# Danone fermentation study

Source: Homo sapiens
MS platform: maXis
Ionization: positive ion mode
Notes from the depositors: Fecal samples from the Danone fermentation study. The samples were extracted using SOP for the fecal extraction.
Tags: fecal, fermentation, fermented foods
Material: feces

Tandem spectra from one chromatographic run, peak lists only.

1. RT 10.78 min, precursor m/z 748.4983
* 90.9767=125
* 158.9623=98
* 200.9503=199
* 226.9506=382
* 268.9371=122
* 272.9786=94
* 362.9235=262
* 403.2510=103
* 676.6097=98
* 677.5930=257
* 683.5139=139
* 684.4976=151
* 709.3799=175
* 724.8042=307
* 725.1459=459
* 725.4968=999
* 725.8276=778
* 726.1706=699
* 726.4998=298
* 727.1677=170
* 729.4878=113
* 744.5046=175
* 744.8302=106
* 744.8821=98
* 745.1526=211
* 745.4797=144
* 746.4343=118
* 748.5049=257

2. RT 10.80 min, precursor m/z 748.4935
* 90.9757=69
* 101.0711=91
* 158.9623=111
* 226.9524=233
* 270.9783=87
* 362.9228=102
* 363.9528=74
* 430.9133=64
* 472.9014=77
* 615.5982=139
* 676.5982=165
* 677.6040=69
* 683.5010=97
* 684.4924=69
* 710.3887=82
* 724.8228=193
* 725.1483=186
* 725.4973=999
* 725.8210=652
* 726.1656=756
* 726.5009=200
* 727.1484=77
* 734.2495=69
* 736.9370=72
* 744.5123=89
* 744.8362=280
* 745.1816=118
* 745.5107=153

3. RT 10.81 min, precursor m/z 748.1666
* 158.9631=55
* 226.9513=307
* 325.2117=93
* 362.9249=88
* 430.9114=59
* 437.1843=63
* 615.5695=70
* 676.6022=125
* 677.5931=84
* 683.4973=214
* 684.4933=79
* 709.3918=130
* 710.3613=61
* 711.3881=102
* 724.8121=246
* 725.1376=201
* 725.4922=973
* 725.8259=999
* 726.1610=476
* 726.5070=249
* 726.8290=174
* 727.1589=79
* 744.1611=101
* 744.5017=256
* 744.8215=290
* 745.1704=185
* 745.4249=61
* 745.5200=73

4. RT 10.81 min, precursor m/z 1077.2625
* 226.9527=751
* 294.9501=86
* 325.9893=86
* 329.2193=86
* 360.3249=83
* 362.9305=188
* 430.9135=219
* 459.9217=128
* 488.9531=86
* 498.8967=216
* 684.4976=94
* 702.8739=99
* 770.8421=282
* 792.5424=86
* 877.8260=112
* 974.8210=94
* 1046.6904=96
* 1051.8735=89
* 1052.3519=86
* 1053.2196=159
* 1073.2037=91
* 1073.2626=99
* 1073.7385=141
* 1074.0470=107
* 1074.2854=104
* 1075.2664=162
* 1075.4934=91
* 1075.7262=999

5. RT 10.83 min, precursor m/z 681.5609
* 90.9750=39
* 217.1017=35
* 226.9540=131
* 230.1236=45
* 255.0301=37
* 270.9719=49
* 272.9715=47
* 272.9911=36
* 281.9539=40
* 309.9149=36
* 337.1053=399
* 338.1060=160
* 352.9013=35
* 362.9306=86
* 365.1353=933
* 366.1356=171
* 367.1445=51
* 447.0297=39
* 495.2582=57
* 615.5732=42
* 640.4290=35
* 668.5088=44
* 677.1340=36
* 678.4120=193
* 679.1229=44
* 679.4434=97
* 679.4725=97
* 681.5608=999

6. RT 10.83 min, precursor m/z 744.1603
* 150.1260=205
* 158.9656=136
* 200.9524=149
* 226.9504=296
* 265.9650=181
* 271.0191=155
* 362.9323=152
* 379.9145=112
* 437.7857=125
* 469.9277=136
* 676.5808=426
* 677.5944=128
* 702.4881=163
* 724.5067=184
* 724.7462=186
* 724.8143=149
* 725.1523=210
* 725.4954=999
* 725.8323=746
* 726.1608=653
* 726.5461=195
* 727.1503=125
* 740.5000=176
* 740.5970=115
* 741.0577=130
* 741.4935=269
* 742.4878=218
* 744.1647=599

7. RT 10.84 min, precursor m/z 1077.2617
* 90.9779=81
* 158.9680=79
* 226.9529=999
* 228.9504=86
* 362.9258=255
* 430.9122=319
* 445.1096=99
* 498.8862=132
* 499.1970=73
* 566.8812=114
* 574.6920=81
* 605.9119=79
* 615.5817=73
* 634.8753=99
* 673.8901=84
* 702.8573=88
* 770.8395=134
* 771.8421=77
* 838.8575=163
* 995.7530=79
* 1026.6936=112
* 1052.7189=97
* 1053.7144=79
* 1073.2446=121
* 1074.2792=77
* 1075.4902=97
* 1075.6001=95
* 1075.7271=785

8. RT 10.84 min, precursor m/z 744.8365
* 90.9799=99
* 158.9658=211
* 200.9513=116
* 226.9498=310
* 243.9440=72
* 265.9564=82
* 327.2244=110
* 430.9054=76
* 498.8932=78
* 609.4796=101
* 676.3147=70
* 676.5863=359
* 677.5845=97
* 701.4645=85
* 724.4952=148
* 724.8004=167
* 725.4933=999
* 725.7250=91
* 725.8322=731
* 726.1673=963
* 726.4930=234
* 726.8198=150
* 730.6735=78
* 738.7804=72
* 738.9631=82
* 741.4860=106
* 742.4881=112
* 743.1940=101

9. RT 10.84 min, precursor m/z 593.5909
* 77.9879=62
* 90.9755=78
* 120.9878=58
* 140.0691=76
* 158.9612=105
* 226.9508=216
* 282.2758=91
* 284.2845=56
* 288.8627=56
* 310.3104=999
* 311.3155=125
* 312.3219=111
* 327.3399=118
* 337.1047=73
* 338.3288=65
* 345.9730=76
* 409.8805=71
* 430.9230=65
* 457.0069=58
* 460.9306=65
* 485.0540=60
* 560.3688=60
* 590.4150=93
* 590.6108=60
* 591.3633=116
* 591.4501=89
* 591.5798=134
* 593.5971=476

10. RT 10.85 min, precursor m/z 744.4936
* 150.1289=141
* 158.9648=161
* 200.9522=107
* 226.9492=309
* 287.1856=80
* 327.2284=87
* 336.9297=76
* 362.9286=140
* 430.9101=120
* 447.9101=95
* 469.9217=104
* 540.9598=80
* 608.8969=80
* 609.5016=192
* 610.4965=150
* 621.7971=79
* 676.5853=110
* 724.4993=108
* 725.4326=104
* 725.4979=769
* 725.7425=87
* 725.8357=927
* 725.9255=95
* 726.1700=999
* 726.5163=123
* 726.8283=108
* 741.5046=125
* 744.5029=973

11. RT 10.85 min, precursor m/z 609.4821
* 90.9744=106
* 132.9917=93
* 135.0008=166
* 158.9629=135
* 200.9430=112
* 226.9523=211
* 294.9361=125
* 326.9966=109
* 327.2283=999
* 336.9245=96
* 337.0496=96
* 337.0787=96
* 337.1046=144
* 338.1075=183
* 338.9470=93
* 365.0754=86
* 367.0131=90
* 402.9430=96
* 427.4367=93
* 430.9290=138
* 473.9177=96
* 474.9370=173
* 486.2019=96
* 493.2444=86
* 606.3915=122
* 606.6959=192
* 607.9070=86
* 609.4823=416

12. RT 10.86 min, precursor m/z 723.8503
* 117.0877=180
* 158.9627=178
* 226.9514=171
* 371.2452=107
* 389.2607=120
* 603.4095=107
* 619.3999=124
* 685.4362=999
* 686.4418=511
* 687.4578=140
* 714.4232=104
* 720.4907=131
* 720.5756=173
* 720.9911=138
* 721.4973=282
* 723.8433=211

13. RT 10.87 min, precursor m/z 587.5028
* 99.0842=66
* 120.9823=51
* 158.9680=119
* 181.0300=56
* 200.9496=43
* 216.9218=173
* 226.9488=166
* 236.9756=58
* 242.2909=72
* 266.0088=58
* 270.9708=53
* 302.2189=47
* 309.3216=51
* 317.9335=45
* 328.2326=51
* 380.8889=43
* 388.2031=64
* 407.1574=78
* 448.3686=47
* 553.8354=43
* 584.3295=88
* 584.3792=55
* 584.4680=203
* 584.5921=47
* 585.4916=62
* 585.5394=56
* 585.7198=55
* 587.5106=999

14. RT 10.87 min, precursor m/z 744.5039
* 135.0017=72
* 150.1254=124
* 226.9509=311
* 270.9747=84
* 327.2292=200
* 336.9262=67
* 343.2099=65
* 362.9289=65
* 404.9339=65
* 430.9208=86
* 609.4852=405
* 610.4837=215
* 676.5864=67
* 701.4842=82
* 724.8194=99
* 725.1623=138
* 725.4395=136
* 725.5016=662
* 725.8289=985
* 726.1696=562
* 726.5070=198
* 726.8354=168
* 731.6895=65
* 741.5349=82
* 741.6218=116
* 741.9785=81
* 742.5112=79
* 744.5024=999

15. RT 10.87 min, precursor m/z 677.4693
* 158.9654=260
* 200.9560=131
* 226.9539=265
* 243.9120=59
* 265.9656=77
* 268.9661=91
* 327.2293=362
* 328.2358=126
* 336.9331=103
* 337.1041=653
* 362.9270=84
* 365.1372=999
* 366.1556=127
* 406.9551=62
* 474.9402=69
* 609.3515=53
* 609.4344=88
* 609.4860=596
* 610.4826=398
* 611.5087=84
* 631.4026=105
* 633.3872=53
* 652.4528=81
* 674.6205=59
* 675.3938=60
* 675.4368=109
* 675.5096=138
* 675.9454=146

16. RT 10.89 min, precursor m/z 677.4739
* 87.0420=44
* 90.9769=97
* 158.9623=49
* 202.9928=52
* 203.0617=60
* 226.9514=258
* 243.9432=75
* 252.8755=44
* 268.9613=59
* 318.1745=55
* 327.2275=527
* 328.2387=139
* 337.1039=407
* 338.1077=102
* 365.1363=999
* 366.1331=121
* 398.9408=49
* 589.3760=44
* 609.4856=809
* 610.4230=46
* 610.4827=235
* 611.4816=71
* 631.3898=66
* 653.7894=62
* 674.9856=81
* 675.1437=47
* 675.4568=177
* 675.9466=218

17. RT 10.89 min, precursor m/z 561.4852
* 90.9772=32
* 226.9520=144
* 337.1027=41
* 559.3867=298
* 559.5185=999
* 559.8703=101
* 561.4888=327

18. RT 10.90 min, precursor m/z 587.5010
* 90.9774=30
* 158.9625=61
* 160.1161=25
* 184.9816=25
* 191.1530=37
* 216.9186=26
* 226.9510=29
* 243.1387=31
* 286.0428=32
* 301.2067=37
* 305.2378=46
* 312.0174=33
* 317.0016=29
* 318.7823=27
* 320.2151=31
* 328.2282=93
* 352.8462=26
* 385.1830=26
* 443.3202=26
* 518.9852=29
* 526.9908=31
* 553.3424=32
* 559.0620=26
* 565.8343=27
* 584.3914=55
* 584.4714=244
* 585.4810=79
* 587.5062=999

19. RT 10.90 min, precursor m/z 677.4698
* 158.9674=117
* 200.9509=198
* 226.9481=334
* 234.9364=54
* 243.9406=78
* 252.9905=75
* 270.9763=53
* 283.2588=64
* 295.2078=62
* 327.2271=423
* 328.2300=72
* 337.1032=435
* 338.0981=53
* 362.9307=63
* 365.1337=825
* 366.1418=212
* 407.9530=62
* 472.9109=54
* 609.4832=999
* 610.4870=281
* 611.4953=92
* 631.3947=104
* 642.9120=53
* 665.9584=51
* 674.5123=50
* 675.4541=210
* 675.9520=88
* 677.4714=236

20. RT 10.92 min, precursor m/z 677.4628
* 140.0652=44
* 158.9629=77
* 200.9545=61
* 226.9517=159
* 327.2274=418
* 328.2285=150
* 337.1032=460
* 339.1208=94
* 360.2310=54
* 365.1360=999
* 366.1362=144
* 367.1363=51
* 380.2682=56
* 401.9396=56
* 408.9550=44
* 478.9869=61
* 609.4806=630
* 610.4850=242
* 611.4813=76
* 631.3945=89
* 632.4128=77
* 659.5672=50
* 663.4432=47
* 674.6049=85
* 675.0609=86
* 675.4664=74
* 675.9503=118
* 677.4609=398

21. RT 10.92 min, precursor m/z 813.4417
* 90.9771=233
* 150.1266=999
* 158.9640=431
* 226.9503=653
* 265.9657=84
* 284.9556=73
* 286.8645=80
* 315.2067=73
* 327.2276=371
* 362.8953=91
* 362.9285=73
* 391.2905=75
* 430.9071=180
* 608.9101=95
* 609.4175=75
* 609.4872=491
* 610.5010=160
* 686.7902=73
* 725.4997=80
* 745.4568=382
* 746.4658=166
* 747.4583=89
* 758.0055=155
* 766.2421=78
* 789.5466=100
* 806.4727=80
* 809.5440=151
* 810.4435=75

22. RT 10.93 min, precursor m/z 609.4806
* 90.9766=55
* 158.9600=61
* 169.0814=57
* 191.0724=86
* 200.9502=120
* 226.9529=306
* 270.9816=118
* 283.2671=181
* 326.2556=57
* 327.2263=877
* 328.2318=112
* 336.9245=74
* 337.1045=105
* 338.1128=61
* 362.9199=57
* 369.3449=67
* 401.9203=59
* 404.9110=74
* 422.9777=57
* 472.8927=67
* 475.2787=61
* 482.6662=59
* 484.7946=70
* 570.0298=59
* 606.3131=65
* 606.4185=80
* 607.3206=59
* 609.4847=999

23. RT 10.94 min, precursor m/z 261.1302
* 90.9805=13
* 124.1002=7
* 175.0331=9
* 189.0860=10
* 217.1576=12
* 219.1202=11
* 245.1306=11
* 252.9146=14
* 259.1174=11
* 259.1470=9
* 261.1309=999

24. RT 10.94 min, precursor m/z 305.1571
* 91.0457=20
* 91.0558=25
* 151.0096=26
* 190.0197=25
* 206.1599=25
* 212.2394=17
* 220.0649=21
* 232.1719=14
* 236.9904=33
* 244.1025=14
* 303.1444=23
* 303.2436=30
* 305.1562=999

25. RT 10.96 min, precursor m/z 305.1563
* 91.0551=14
* 160.9462=24
* 191.0638=15
* 213.2361=14
* 218.9622=15
* 258.0062=22
* 303.1401=45
* 305.1563=999

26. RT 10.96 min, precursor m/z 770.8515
* 90.9787=46
* 158.9634=348
* 216.9228=37
* 226.9082=76
* 226.9511=999
* 227.9567=45
* 294.9344=66
* 362.9246=239
* 363.9248=71
* 430.9109=315
* 498.8954=329
* 499.8987=56
* 566.8850=205
* 567.8955=36
* 634.8787=208
* 702.8708=45
* 725.8307=122
* 743.4878=41
* 744.1717=93
* 744.4870=140
* 744.8295=281
* 745.1651=179
* 745.5118=80
* 767.9474=63
* 768.2277=37
* 768.5090=63
* 768.9612=44
* 769.1903=125

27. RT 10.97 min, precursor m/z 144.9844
* 121.9659=999
* 123.9648=30
* 131.9613=102
* 144.9815=370

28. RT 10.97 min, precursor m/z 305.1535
* 80.0514=488
* 91.0554=844
* 140.1467=755
* 160.1097=666
* 190.0224=466
* 212.2240=355
* 212.7739=422
* 303.1360=999
* 303.1689=444

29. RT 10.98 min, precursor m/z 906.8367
* 158.9646=195
* 216.9239=39
* 226.9512=999
* 230.9788=51
* 294.9345=112
* 299.0540=38
* 301.1482=39
* 362.9273=289
* 430.9126=247
* 498.6034=37
* 498.9001=155
* 566.8871=86
* 588.5354=55
* 634.8740=316
* 702.7662=40
* 702.8694=87
* 703.5746=54
* 770.8516=136
* 838.8238=56
* 860.9553=41
* 872.5544=51
* 874.6097=48
* 880.2832=47
* 880.9461=117
* 902.6188=94
* 903.1148=201
* 904.0577=39
* 904.6284=108

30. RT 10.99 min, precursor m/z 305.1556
* 81.0533=25
* 91.0585=42
* 162.9947=24
* 212.2401=51
* 213.2360=16
* 238.9477=16
* 249.1057=13
* 301.1315=14
* 302.6677=21
* 303.0500=23
* 303.1363=16
* 303.3376=12
* 305.1562=999
